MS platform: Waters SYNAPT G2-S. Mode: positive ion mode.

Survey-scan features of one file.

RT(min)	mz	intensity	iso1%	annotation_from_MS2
18.19	310.208	2.0e3	51
18.19	493.276	1.8e3	-
18.22	331.715	4.0e3	-
18.22	343.225	3.8e3	-
18.22	365.228	2.5e3	46
18.22	309.210	2.4e3	-
18.22	493.283	1.4e3	32
18.22	376.243	1.4e3	-
18.26	514.294	5.5e3	-
18.26	463.247	3.4e3	31
18.26	301.677	3.2e3	38
18.26	402.733	2.0e3	-
18.26	365.210	1.4e3	-
18.27	558.320	2.4e3	-
18.39	982.447	7.0e3	52
18.42	324.206	2.5e3	-
18.43	274.681	3.2e3	-
18.43	271.211	1.6e3	33
18.47	238.643	2.2e3	40
18.47	403.235	1.4e3	-
18.47	308.233	1.9e3	23
18.48	448.255	5.1e3	-
18.48	515.296	1.9e3	-
18.48	448.050	1.5e3	-
18.48	326.216	2.0e3	-
18.49	365.233	2.3e3	-
18.49	447.273	1.7e3	-
18.49	228.685	1.7e3	-
18.57	706.327	2.9e3	29
18.57	503.281	1.9e3	-
18.57	246.222	1.8e3	-
18.65	169.110	1.5e3	-
18.65	331.214	9.9e3	-
18.65	364.734	2.4e3	-
18.65	388.178	2.0e3	-
18.65	421.236	1.7e3	-
18.65	368.222	1.7e3	68
18.65	337.213	1.5e3	-
18.65	199.148	1.5e3	-
18.66	308.708	5.4e3	-
18.66	571.315	1.5e3	-
18.69	342.722	5.6e3	24
18.70	268.180	2.4e3	-
18.71	447.252	1.8e4	-
18.71	325.212	8.5e3	-
18.71	176.128	4.5e3	-
18.71	477.262	2.7e3	-
18.71	291.170	1.9e3	-
18.77	241.173	2.7e3	-
18.88	1068.484	4.1e3	52
18.90	365.228	3.3e3	-
18.91	491.278	1.2e4	-	C25H32FN10+
18.91	270.710	4.3e3	-
18.91	205.163	1.7e4	-
18.91	227.176	1.6e3	-
18.91	332.215	1.4e3	-
18.91	324.710	1.4e3	-
18.93	205.664	4.7e3	-
18.93	221.175	2.0e3	32
18.94	281.051	2.4e3	-
18.94	444.056	1.8e3	-
18.99	492.280	3.6e3	-
18.99	191.639	2.9e3	-
19.08	175.626	1.9e4	4
19.08	503.282	1.9e3	-
19.08	444.252	1.8e3	-
19.10	350.244	2.5e3	28
19.10	581.335	1.4e3	-
19.14	198.647	5.1e3	-
19.14	792.363	1.7e3	-
19.14	447.274	1.4e3	-
19.14	329.316	3.0e3	24
19.14	268.264	1.7e3	-
19.15	489.262	1.4e3	-
19.26	1154.520	1.9e3	60
19.32	653.908	2.8e3	-
19.43	513.312	2.9e3	24
19.43	522.329	2.8e3	-
19.43	697.431	2.5e3	84
19.47	675.416	3.4e3	93
19.47	490.800	2.2e3	64
19.47	556.838	2.1e3	-
19.47	477.802	2.0e3	-
19.50	631.392	7.0e3	79
19.50	653.404	5.1e3	97
19.54	587.365	1.5e4	60
19.54	609.379	1.2e4	59
19.57	1112.671	4.0e4	65
19.57	1156.697	2.6e4	63
19.57	565.352	1.7e4	56
19.57	477.299	2.8e3	20
19.57	534.825	2.6e3	-
19.57	557.340	1.6e3	35
19.57	210.657	1.4e3	-
19.63	1024.619	1.0e5	58
19.63	1068.645	6.5e4	59
19.63	543.339	1.6e4	65
19.63	521.326	1.4e4	57
19.63	512.813	3.1e3	21
19.63	964.581	2.3e3	42
19.66	980.593	1.3e5	56
19.66	499.313	8.5e3	66
19.66	105.071	4.9e3	10
19.66	876.528	4.1e3	48
19.66	920.554	3.2e3	66
19.69	936.566	1.5e5	54
19.69	832.505	1.6e3	56
19.73	892.540	1.2e5	50
19.73	848.514	6.3e4	49
19.76	804.488	1.6e4	49
19.76	760.461	3.7e3	46
19.76	149.024	3.4e3	-
19.80	716.436	1.9e3	42
19.94	893.542	1.9e3	-
20.01	329.251	4.4e3	-
20.01	371.363	2.7e3	-
20.05	364.734	1.6e3	-
20.07	365.228	2.5e3	-
20.12	878.604	1.6e3	-
20.15	834.577	2.7e3	65
20.15	262.197	1.9e3	34
20.18	790.551	3.8e3	38
20.18	240.693	1.4e3	-
20.21	746.524	3.5e3	28
20.21	477.262	2.6e3	25
20.21	245.144	2.0e3	-
20.21	702.499	1.8e3	41
20.21	447.274	1.5e3	-
20.27	255.189	1.9e3	29
20.30	307.724	1.5e3	-
20.37	1074.714	2.2e3	69
20.39	1030.686	4.5e3	70
20.41	986.660	8.9e3	50
20.42	502.348	1.7e3	66
20.42	922.664	1.4e3	62
20.43	898.608	2.2e4	48
20.43	942.634	1.5e4	53
20.43	878.638	1.7e3	-
20.43	480.333	1.4e3	49
20.44	854.582	2.0e4	43
20.44	556.441	2.2e3	-
20.49	810.556	1.5e4	40
20.53	766.530	6.0e3	56
20.56	722.504	3.5e3	40
20.58	678.477	3.4e3	27
20.58	502.372	1.8e3	41
20.61	546.399	2.8e3	-
20.61	634.452	2.6e3	36
20.61	590.426	2.6e3	49
20.65	419.302	1.4e3	-
20.66	271.211	1.5e3	-
20.66	240.693	1.4e3	-
20.77	146.089	2.6e3	-
20.79	980.708	1.8e3	-
20.79	937.682	1.4e3	-
20.82	307.727	1.9e3	-
20.86	1022.756	1.8e3	45
20.90	515.297	1.4e3	-
20.90	533.279	7.5e3	40
20.93	240.694	1.4e3	-
20.95	936.682	3.1e3	56
20.96	892.655	4.6e3	54
21.02	848.629	5.4e3	43
21.05	512.415	2.5e3	-
21.09	804.603	4.5e3	49
21.09	780.544	2.3e3	44
21.11	824.571	1.9e3	56
21.11	503.279	1.7e3	51
21.15	307.718	1.6e3	-
21.18	228.269	3.1e3	-
21.18	736.519	1.4e3	-
21.20	274.205	1.5e3	-
21.24	908.653	2.7e3	43
21.24	1084.655	2.6e3	53
21.24	952.675	2.3e3	31
21.24	1128.681	1.6e3	53
21.27	1040.629	3.4e3	48
21.27	864.625	3.1e3	52
21.31	820.598	3.6e3	53
21.33	952.577	6.5e3	72
21.33	996.603	5.2e3	63
21.33	776.572	3.8e3	41
21.33	732.546	3.0e3	35
21.39	363.310	4.5e3	15
21.39	407.337	4.5e3	25
21.39	688.520	3.6e3	33
21.39	424.363	2.8e3	11
21.39	283.264	1.8e3	-
21.42	776.472	1.4e4	49
21.42	732.446	1.4e4	51
21.42	820.498	1.2e4	52
21.42	688.419	1.1e4	49
21.42	864.525	9.7e3	56
21.42	908.550	8.1e3	53
21.42	644.394	6.6e3	41
21.42	468.389	5.7e3	22
21.42	556.441	4.8e3	27
21.42	600.467	3.8e3	-
21.42	644.492	3.5e3	-
21.42	451.363	2.0e3	-
21.45	512.415	5.3e3	25
21.48	760.576	2.4e3	-
21.48	950.696	1.5e3	73
21.48	282.279	1.5e3	-
21.52	906.670	2.9e3	55
21.55	862.645	5.2e3	38
21.55	716.551	1.6e3	29
21.63	818.619	6.0e3	58
21.66	251.047	1.9e3	-
21.66	262.253	1.5e3	-
21.66	746.562	1.4e3	-
21.70	371.101	2.0e3	-
21.74	306.733	1.7e3	-
21.74	432.208	1.4e3	-
21.75	774.593	7.3e3	41
21.75	449.256	1.5e3	-
21.76	210.656	2.1e3	-
21.76	307.727	2.6e3	-
21.76	327.337	2.0e3	26
21.76	355.070	1.8e3	-
21.76	503.278	1.5e3	40
21.76	313.322	1.5e3	-
21.77	730.566	6.2e3	40
21.77	503.424	2.4e3	-
21.77	377.353	2.2e3	-
21.77	341.353	1.4e3	-
21.77	391.339	1.4e3	-
21.88	147.011	1.9e3	-
21.99	658.506	1.8e3	-
22.04	307.726	2.6e3	-
22.07	746.560	1.6e3	-
22.07	337.360	1.5e3	-
22.07	920.685	1.4e3	40
22.12	832.633	2.6e3	67
22.12	658.511	2.0e3	-
22.14	526.431	1.8e3	35
22.14	503.288	1.4e3	-
22.14	612.507	1.4e3	-
22.15	876.661	2.3e3	43
22.15	612.502	1.4e3	-
22.17	570.456	1.7e3	55
22.17	614.484	1.7e3	-
22.18	568.478	1.5e3	-
22.20	424.363	2.2e3	28
22.20	371.101	2.1e3	-
22.20	686.540	2.0e3	47
22.20	513.310	1.8e3	-
22.28	343.229	1.9e3	-
22.30	788.609	5.9e3	49
22.30	745.585	1.7e3	-
22.35	365.230	1.4e3	-
22.35	744.582	3.7e3	-
22.35	388.179	1.9e3	-
22.35	281.051	1.8e3	-
22.35	355.070	1.7e3	-
22.35	377.325	1.6e3	25
22.35	444.057	1.4e3	-
22.35	302.216	1.4e3	-
22.35	571.316	1.4e3	38
22.38	438.379	1.5e3	-
22.41	790.588	3.7e3	39
22.41	834.613	2.2e3	55
22.41	313.322	2.2e3	-
22.41	421.352	1.9e3	20
22.41	878.640	1.6e3	58
22.44	702.536	6.3e3	46
22.44	746.563	5.2e3	48
22.44	329.251	4.4e3	-
22.44	495.183	3.7e3	-
22.44	482.406	3.0e3	-
22.44	700.557	3.0e3	47
22.44	515.297	1.4e3	-
22.50	658.510	4.5e3	34
22.50	614.483	4.1e3	38
22.50	526.431	3.7e3	-
22.50	570.457	3.4e3	42
22.50	633.348	1.5e3	-
22.58	656.529	1.9e3	-
22.64	503.424	2.4e3	-
22.65	363.311	2.7e3	-
22.65	341.247	1.8e3	-
22.65	496.185	1.7e3	-
22.65	503.323	1.6e3	34
22.66	503.280	1.5e3	-
22.66	725.317	1.6e3	-
22.72	363.337	1.6e3	-
22.76	307.721	2.2e3	-
22.79	343.226	2.3e3	-
22.82	432.205	1.4e3	-
22.84	499.057	1.8e3	-
22.85	846.651	1.3e4	46
22.85	320.293	1.6e3	-
22.89	182.191	1.5e4	13
22.92	751.233	1.7e4	41
22.92	710.207	5.2e3	38
22.92	874.362	4.0e3	-
22.92	319.284	2.6e3	-
22.92	693.180	2.1e3	-
22.92	768.248	1.6e3	40
22.95	423.242	1.5e3	-
23.00	329.732	1.8e3	-
23.07	348.327	1.4e3	-
23.08	426.406	3.1e3	-
23.08	447.272	2.2e3	-
23.08	309.211	1.8e3	-
23.08	281.296	1.4e3	-
23.09	725.318	1.9e3	51
23.25	353.353	1.8e3	-
23.25	307.724	3.3e3	46
23.25	282.280	2.2e3	-
23.25	454.437	2.0e3	-
23.27	365.228	1.5e3	-
23.30	397.379	2.2e3	-
23.30	503.322	1.8e3	-
23.30	447.274	1.4e3	-
23.30	302.212	1.4e3	-
23.32	389.291	2.4e3	-
23.32	463.309	2.3e3	-
23.32	378.356	1.4e3	-
23.43	391.339	2.0e3	-
23.43	435.368	1.9e3	25
23.43	904.693	8.0e3	45
23.43	452.395	2.8e3	25
23.43	240.183	1.8e3	-
23.44	343.228	1.8e3	-
23.50	349.322	1.7e3	27
23.53	496.421	4.7e3	25
23.54	307.718	1.4e3	-
23.61	540.447	5.8e3	37
23.61	760.577	1.7e3	32
23.64	628.500	8.0e3	30
23.64	584.473	7.3e3	41
23.64	672.526	4.7e3	36
23.64	716.553	3.1e3	42
23.73	383.400	1.4e3	-
23.75	335.343	8.5e3	-
23.75	337.358	4.1e3	-
23.75	559.328	2.1e3	-
23.75	391.340	1.9e3	-
23.77	395.364	1.6e3	-
23.78	307.724	2.9e3	-
23.93	308.231	1.6e3	-
23.94	341.353	2.2e3	-
23.94	336.346	1.9e3	-
23.94	307.311	1.5e3	-
23.95	355.369	2.8e3	-
24.00	633.349	1.6e3	57
24.01	307.718	2.5e3	-
24.01	348.325	1.8e3	-
24.06	304.301	1.5e5	21	C21H38N+
24.06	962.734	2.3e3	53
24.08	212.238	2.5e3	24
24.08	308.226	1.4e3	-
24.12	377.353	4.7e3	-
24.12	268.301	2.7e3	-
24.13	363.338	1.9e3	-
24.21	309.327	7.0e3	-
24.21	270.316	4.7e3	-
24.21	327.337	3.1e3	-
24.21	397.379	2.2e3	-
24.21	347.316	1.5e3	-
24.22	452.421	2.9e3	-
24.31	310.330	1.7e3	-
24.32	398.378	1.4e3	-
24.36	514.295	3.2e3	-
24.36	558.320	2.0e3	-
24.36	399.395	1.5e3	-
24.39	452.422	2.9e3	-
24.39	496.421	1.5e3	-
24.41	447.274	1.7e3	-
24.43	503.280	1.8e3	-
24.45	307.227	7.5e3	44
24.45	340.747	3.8e3	55
24.45	316.232	3.3e3	42
24.45	513.310	1.5e3	-
24.50	329.239	5.1e3	-
24.50	368.223	4.0e3	45
24.50	398.754	2.1e3	-
24.50	365.255	2.1e3	-
24.50	467.751	2.1e3	55
24.50	154.978	1.9e3	-
24.50	279.704	1.9e3	56
24.50	304.724	1.8e3	-
24.50	332.245	1.8e3	-
24.50	425.241	1.6e3	27
24.50	376.739	1.5e3	45
24.50	371.231	1.5e3	-
24.50	100.958	1.5e3	-
24.50	346.222	1.5e3	-
24.50	338.244	1.4e3	-
24.54	175.626	4.7e4	22
24.54	239.692	4.5e4	36
24.54	205.163	4.1e4	27
24.54	331.214	1.9e4	43
24.54	273.705	1.6e4	35
24.54	210.155	1.3e4	43
24.54	270.710	9.7e3	27
24.54	342.722	9.1e3	55
24.54	308.709	8.6e3	46
24.54	157.975	7.9e3	-
